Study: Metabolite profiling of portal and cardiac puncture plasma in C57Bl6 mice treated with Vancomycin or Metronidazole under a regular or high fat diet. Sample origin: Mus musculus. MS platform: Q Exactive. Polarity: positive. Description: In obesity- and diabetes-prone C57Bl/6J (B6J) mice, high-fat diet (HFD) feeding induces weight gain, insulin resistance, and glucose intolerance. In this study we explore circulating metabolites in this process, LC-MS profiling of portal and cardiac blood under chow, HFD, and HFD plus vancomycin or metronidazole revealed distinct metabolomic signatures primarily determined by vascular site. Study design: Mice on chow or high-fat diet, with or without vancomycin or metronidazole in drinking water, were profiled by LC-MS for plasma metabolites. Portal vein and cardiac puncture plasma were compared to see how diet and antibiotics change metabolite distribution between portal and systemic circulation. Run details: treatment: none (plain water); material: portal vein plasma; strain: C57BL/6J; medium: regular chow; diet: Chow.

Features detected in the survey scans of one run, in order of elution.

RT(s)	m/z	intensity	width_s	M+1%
178	392.285	3.4e5	25	-
179	117.054	6.3e5	20	-
179	337.173	2.2e5	19	-
180	179.127	3.3e5	19	-
180	374.274	1.9e6	23	-
180	431.274	5.4e5	22	29
180	76.272	3.3e5	2	-
180	81.033	3.2e5	12	-
182	356.264	1.2e6	21	-
182	76.272	3.3e5	2	-
182	262.036	2.5e5	9	11
182	375.277	2.5e5	24	-
182	114.037	2.2e5	19	-
182	144.981	3.8e5	2	-
183	97.039	3.3e5	15	-
184	348.125	3.1e5	17	-
184	86.096	3.1e5	2	-
185	245.075	7.3e5	21	-
185	76.272	3.5e5	3	-
185	455.353	1.9e5	19	-
185	270.187	1.7e5	17	-
185	99.043	4.0e5	20	-
186	81.033	2.8e5	8	-
186	347.121	1.6e6	17	-
186	454.350	6.6e5	19	-
186	208.096	3.9e5	12	-
187	111.055	7.1e5	4	-
187	428.325	8.9e5	20	-
187	203.076	2.0e5	15	-
188	111.055	7.1e5	7	-
188	144.981	6.4e5	1	-
188	146.979	4.0e5	1	-
188	251.101	1.1e6	11	14
188	269.184	1.0e6	19	-
188	212.163	8.9e5	19	-
188	131.117	5.3e5	12	-
188	130.086	4.5e5	15	-
188	76.272	4.2e5	5	-
188	130.060	2.6e5	14	-
188	76.271	2.6e5	2	-
190	76.272	4.4e5	3	-
190	286.210	1.9e6	19	15
190	194.047	6.5e5	8	8
190	224.090	2.7e5	8	-
191	86.096	3.9e5	11	-
191	131.117	4.1e5	6	9
191	130.049	3.5e5	9	-
191	331.268	2.9e5	18	-
191	708.445	2.4e5	18	-
192	76.272	4.3e5	6	-
192	668.453	3.0e5	17	43
192	76.271	3.0e5	1	-
193	76.272	4.2e5	8	-
193	162.054	1.6e5	11	-
193	292.172	2.1e5	19	-
194	223.153	4.4e5	20	-
194	686.171	4.6e5	15	-
195	731.521	5.3e5	23	43
195	687.166	4.5e5	16	36
195	74.351	2.4e5	2	-
195	685.168	1.2e6	16	-
197	291.168	1.1e6	19	-
198	655.152	2.1e5	10	-
198	630.172	1.7e5	13	-
198	144.981	6.6e5	2	-
198	146.979	3.5e5	3	-
198	146.080	2.0e5	19	-
199	632.166	2.6e6	13	45
199	657.198	6.1e5	10	43
199	665.164	5.1e5	8	-
199	611.245	4.3e5	10	-
199	74.351	4.2e5	4	-
199	619.158	3.6e5	10	-
199	678.170	1.9e5	9	-
199	671.144	1.7e5	14	-
199	615.180	3.8e5	10	-
199	648.161	2.9e5	9	-
199	666.170	2.0e5	7	-
200	667.179	7.3e5	12	-
200	74.350	4.4e5	5	-
200	74.350	2.7e5	1	-
200	652.149	2.0e6	12	38
200	614.176	9.9e5	10	-
200	700.132	6.1e5	10	43
200	684.138	6.0e5	11	38
200	654.126	3.4e5	10	42
200	612.248	1.8e5	8	-
200	682.120	1.7e5	21	-
201	649.169	3.1e5	7	-
201	199.143	9.2e5	15	11
201	131.533	3.5e5	1	-
201	111.020	2.6e5	1	-
201	672.175	1.5e6	12	22
201	74.351	4.4e5	4	-
201	668.181	2.7e5	11	-
201	668.142	1.8e6	15	-
202	125.090	2.6e5	12	-
203	651.138	3.4e5	16	-
203	775.217	2.5e5	7	-
203	631.158	5.7e5	13	-
203	669.146	4.6e5	14	-
204	131.533	3.9e5	1	-
204	132.530	1.9e5	1	-
204	774.213	5.2e5	8	-
204	165.111	3.5e5	17	-
204	114.091	3.5e5	63	-
205	697.205	4.6e5	12	43
205	674.129	2.1e5	10	38
205	667.135	2.1e6	14	-
205	670.140	4.8e5	16	-
205	669.130	4.5e5	13	-
207	190.052	1.7e5	14	-
208	666.126	5.2e5	13	-
208	74.060	2.4e5	14	-
208	703.134	5.9e5	8	40
208	702.103	2.5e5	7	-
209	144.981	6.9e5	1	-
209	146.979	4.0e5	1	-
210	208.063	6.3e5	10	-
210	650.132	4.3e5	7	-
210	701.095	1.8e5	7	-
210	686.108	1.7e5	7	41
210	567.335	1.7e5	14	36
210	132.065	1.7e5	13	-
212	267.132	2.2e5	15	-
212	114.054	2.1e5	13	-
212	239.138	2.0e5	12	-
212	299.977	1.6e5	17	-
212	238.106	1.6e5	12	17
214	211.188	8.7e5	15	-
214	181.032	3.0e5	11	-
215	157.071	1.6e5	16	-
216	131.056	2.2e5	11	-
217	121.068	1.7e5	13	-
218	116.045	2.0e6	12	-
218	100.075	4.0e5	15	7
218	160.054	3.7e5	14	-
218	270.168	2.7e5	14	-
218	231.071	4.1e5	17	9
219	188.066	2.7e5	17	-
219	211.070	1.7e5	14	-
220	436.157	4.8e5	18	26
220	223.987	3.6e5	59	-
220	285.092	2.8e5	10	-
220	218.137	2.5e5	13	14
220	449.105	2.1e5	18	-
220	744.153	2.1e5	6	-
221	222.024	5.6e5	11	9
221	86.096	2.6e5	10	-
221	162.021	5.9e5	12	-
221	726.141	4.9e5	10	36
221	123.050	3.4e5	5	-
222	134.026	1.3e6	9	-
222	130.049	1.3e6	15	-
222	247.091	7.9e5	18	-
222	115.050	4.9e5	18	-
222	256.029	4.0e5	13	-
222	226.142	3.4e5	13	-
222	216.122	2.9e5	12	-
222	242.030	4.1e5	12	9
222	413.122	1.9e5	11	-
222	124.058	2.6e6	1	-
222	153.054	2.5e5	20	-
223	224.040	7.4e5	11	-
223	241.038	3.4e5	11	-
223	414.118	2.4e5	11	-
223	147.076	7.5e5	13	7
223	88.021	2.0e5	11	-
224	310.145	3.0e5	9	14
224	208.098	2.1e5	9	-
224	742.136	2.8e5	11	47
224	209.117	2.3e5	7	-
225	342.117	2.3e5	9	-
225	199.107	1.6e5	13	-
225	134.026	1.1e6	4	-
225	210.113	7.7e5	7	-
225	129.065	7.6e5	13	-
225	193.087	5.5e5	7	7
225	263.104	3.1e5	12	-
225	123.050	2.9e5	3	-
225	314.086	1.1e6	9	8
226	238.143	2.0e5	11	-
226	313.089	5.5e5	8	-
226	185.127	5.4e5	11	-
226	123.059	3.0e5	4	-
227	123.050	2.4e5	4	-
228	466.131	1.7e5	19	27
228	209.137	5.8e5	15	11
228	123.050	2.8e5	3	-
229	303.124	1.6e5	15	-
229	153.040	3.1e5	16	-
229	250.986	2.7e5	56	-
229	132.065	2.2e5	11	-
229	190.070	2.4e5	13	-
230	230.101	1.8e5	14	-
232	162.075	1.7e5	16	-
232	89.059	2.2e5	39	-
232	168.122	6.3e5	16	-
232	152.099	2.1e5	15	-
232	302.121	1.1e6	16	-
